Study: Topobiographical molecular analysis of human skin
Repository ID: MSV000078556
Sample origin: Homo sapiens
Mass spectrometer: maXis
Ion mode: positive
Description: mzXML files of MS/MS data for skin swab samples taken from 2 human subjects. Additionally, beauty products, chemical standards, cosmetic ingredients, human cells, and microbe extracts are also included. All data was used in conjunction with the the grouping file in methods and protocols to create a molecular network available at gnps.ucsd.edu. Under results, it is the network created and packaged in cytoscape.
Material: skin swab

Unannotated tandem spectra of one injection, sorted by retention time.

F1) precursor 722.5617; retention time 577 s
115.111	4
117.091	9
173.154	6
174.156	2
175.132	4
192.947	2
231.196	3
232.196	3
233.174	3
241.210	2
300.229	2
301.212	2
328.269	2
365.137	2
714.036	4
714.541	4
715.057	3
715.548	2
718.145	2
719.545	3
719.870	4
720.137	2
720.541	5
720.641	2
720.861	2
721.048	3
722.553	100

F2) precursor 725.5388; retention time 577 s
115.111	11
117.092	4
119.083	5
157.124	3
173.153	20
185.135	3
231.190	5
233.175	5
270.219	3
445.849	3
641.958	3
659.472	3
679.449	3
714.033	6
714.540	11
715.052	5
716.035	3
716.530	4
721.883	3
722.323	3
722.552	91
722.791	3
723.056	100
723.558	65
723.741	3
723.846	4
723.961	3
725.530	50

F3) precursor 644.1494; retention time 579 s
117.090	23
173.150	18
175.130	25
205.192	15
214.153	15
215.143	15
233.177	18
279.108	16
330.240	19
368.249	15
429.288	17
484.336	14
512.865	15
631.871	16
636.812	47
637.149	57
637.475	33
637.828	23
638.472	37
638.799	39
639.139	46
639.482	17
642.490	100
644.141	95

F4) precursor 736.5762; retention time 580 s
107.963	8
117.091	14
166.128	7
173.152	11
175.139	8
176.139	8
197.225	7
215.064	7
231.206	7
233.172	11
245.237	8
328.291	9
367.299	7
369.780	7
447.293	7
496.367	7
679.472	8
722.812	9
730.250	9
731.013	8
733.017	34
733.084	9
733.530	24
733.633	9
734.027	12
734.541	24
735.021	13
736.568	100

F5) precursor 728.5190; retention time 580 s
115.110	4
173.152	7
174.155	3
214.154	2
231.194	2
272.197	2
369.261	2
717.017	2
717.529	2
718.018	2
724.557	2
725.031	58
725.533	100
726.033	53
726.533	18
728.511	26

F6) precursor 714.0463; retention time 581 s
115.110	26
116.114	9
117.087	14
145.123	8
173.153	66
174.152	18
175.131	20
185.136	10
211.034	8
231.195	45
232.193	12
233.172	20
241.200	10
261.713	8
283.264	11
289.236	15
291.213	15
298.742	14
307.269	8
327.763	11
328.266	9
331.240	8
347.273	10
359.263	11
443.840	12
450.331	8
613.324	10
714.041	100

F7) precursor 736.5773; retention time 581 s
108.081	19
115.111	66
117.091	26
173.152	34
175.128	17
195.144	18
233.176	35
269.721	16
274.200	15
291.211	21
311.294	25
363.173	19
426.812	15
563.368	22
579.369	15
621.336	15
635.500	17
714.045	17
733.019	72
733.522	100
733.608	17
733.740	21
734.016	66
734.221	19
734.298	22
734.512	25
735.028	22

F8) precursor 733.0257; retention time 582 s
115.110	20
117.089	20
173.152	37
231.203	23
269.258	12
284.256	12
291.220	14
324.232	15
411.799	12
445.257	13
467.318	12
523.345	12
723.009	12
724.487	14
727.818	15
728.514	20
729.011	100
729.517	43
730.011	18
730.236	15
730.546	22
731.270	12

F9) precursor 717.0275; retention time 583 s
115.077	12
115.111	38
117.090	32
173.153	93
174.156	12
175.133	15
214.153	10
231.193	43
233.174	27
269.719	27
270.221	14
272.197	13
289.236	10
291.215	17
298.738	26
301.217	8
327.763	14
328.267	11
330.237	9
349.248	8
371.240	8
385.799	12
405.315	9
713.570	8
714.039	100
714.537	74
715.043	57
717.018	47

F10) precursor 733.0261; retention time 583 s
99.081	7
115.074	11
115.111	13
117.092	9
146.094	6
173.152	18
174.155	6
175.128	13
231.196	8
233.171	10
291.247	6
369.798	10
621.393	6
624.462	6
668.701	6
712.049	6
728.035	14
728.537	14
729.016	46
729.521	24
730.010	26
730.136	10
730.470	6
730.527	18
731.525	7
733.015	100

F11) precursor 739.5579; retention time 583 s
95.085	3
115.110	7
117.090	11
173.152	10
233.172	9
289.254	4
290.237	3
344.893	3
563.370	3
679.464	4
685.161	3
715.034	3
728.049	6
729.053	5
734.207	3
735.490	5
735.994	20
736.498	8
736.564	82
737.005	10
737.065	100
737.442	6
737.499	6
737.569	52
737.843	4
737.994	3

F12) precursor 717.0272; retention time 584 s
115.111	33
117.090	22
173.153	69
174.155	12
175.131	13
231.193	43
232.194	8
233.173	29
241.196	9
243.174	12
269.719	38
270.218	10
272.199	13
289.237	11
290.238	8
298.739	21
299.239	17
301.215	11
309.227	8
327.762	23
328.261	13
330.238	9
347.276	7
385.803	12
405.321	10
714.039	81
714.541	100
715.041	48

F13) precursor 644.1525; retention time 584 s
115.110	29
117.088	82
173.152	34
175.131	23
214.147	18
231.196	44
233.175	24
269.709	32
379.309	25
385.803	21
485.341	23
613.703	17
636.816	63
637.148	53
637.483	23
637.814	28
638.149	24
638.462	72
638.802	43
639.137	29
639.470	19
639.801	27
642.160	17
642.486	100

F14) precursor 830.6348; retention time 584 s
115.109	63
117.089	35
159.136	29
173.151	93
175.130	18
185.136	21
197.105	19
231.192	52
233.173	24
269.721	26
289.238	29
291.215	39
298.737	18
301.218	18
309.304	17
347.284	26
366.276	25
385.799	29
426.312	19
443.846	38
444.355	20
551.732	19
685.025	24
728.012	18
821.616	19
827.615	26
828.083	19
830.624	100

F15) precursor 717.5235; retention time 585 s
115.111	32
117.090	33
173.153	100
174.155	13
175.131	17
214.155	9
231.195	53
233.173	16
243.174	12
269.718	21
272.197	17
289.236	28
290.240	9
291.217	18
298.738	23
299.240	16
301.214	11
327.760	23
330.235	9
347.279	12
356.782	12
385.802	10
414.820	12
714.039	78
714.541	71
715.043	56
715.538	20
717.524	24

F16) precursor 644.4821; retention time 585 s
115.110	18
117.091	23
173.153	22
174.155	9
175.133	14
214.154	17
231.194	10
233.171	18
234.180	8
269.714	19
270.216	11
298.738	11
330.240	11
349.250	8
368.259	8
405.329	8
636.815	29
636.963	10
637.146	27
637.478	16
637.820	10
638.150	10
638.471	20
638.801	26
639.137	11
642.492	74
642.824	78
644.477	100

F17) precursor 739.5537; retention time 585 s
115.110	8
117.090	8
173.151	4
175.132	9
231.195	4
233.174	4
289.235	4
389.257	4
505.334	6
521.400	4
563.372	4
621.414	4
681.466	4
728.039	4
729.564	4
730.147	4
735.503	8
735.994	15
736.202	4
736.425	3
736.494	16
736.567	100
737.000	9
737.070	91
737.172	4
737.508	9
737.572	62
739.544	42

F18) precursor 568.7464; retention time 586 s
117.086	35
173.151	62
175.134	21
214.155	35
231.195	19
233.175	29
243.174	26
269.714	29
272.195	26
301.217	29
343.900	38
387.298	20
553.429	19
559.761	25
561.077	31
561.411	90
561.751	37
562.074	19
562.733	20
563.061	32
563.384	25
565.440	23
566.753	62
567.086	100

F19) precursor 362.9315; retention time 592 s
105.033	62
158.962	69
163.074	77
164.078	100
208.893	44
226.942	71
226.963	48
243.089	27
320.278	40

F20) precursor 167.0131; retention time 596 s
84.960	18
97.967	16
108.960	76
109.959	12
113.962	52
115.963	17
121.972	11
122.968	37
124.956	30
125.963	20
125.986	85
126.971	100
128.017	11
128.950	21
130.965	35
131.972	27
140.951	47
141.957	65
142.966	63
143.963	13
143.997	27
144.980	22
145.968	12
148.975	15
152.961	30
153.957	19
159.968	12
163.940	13
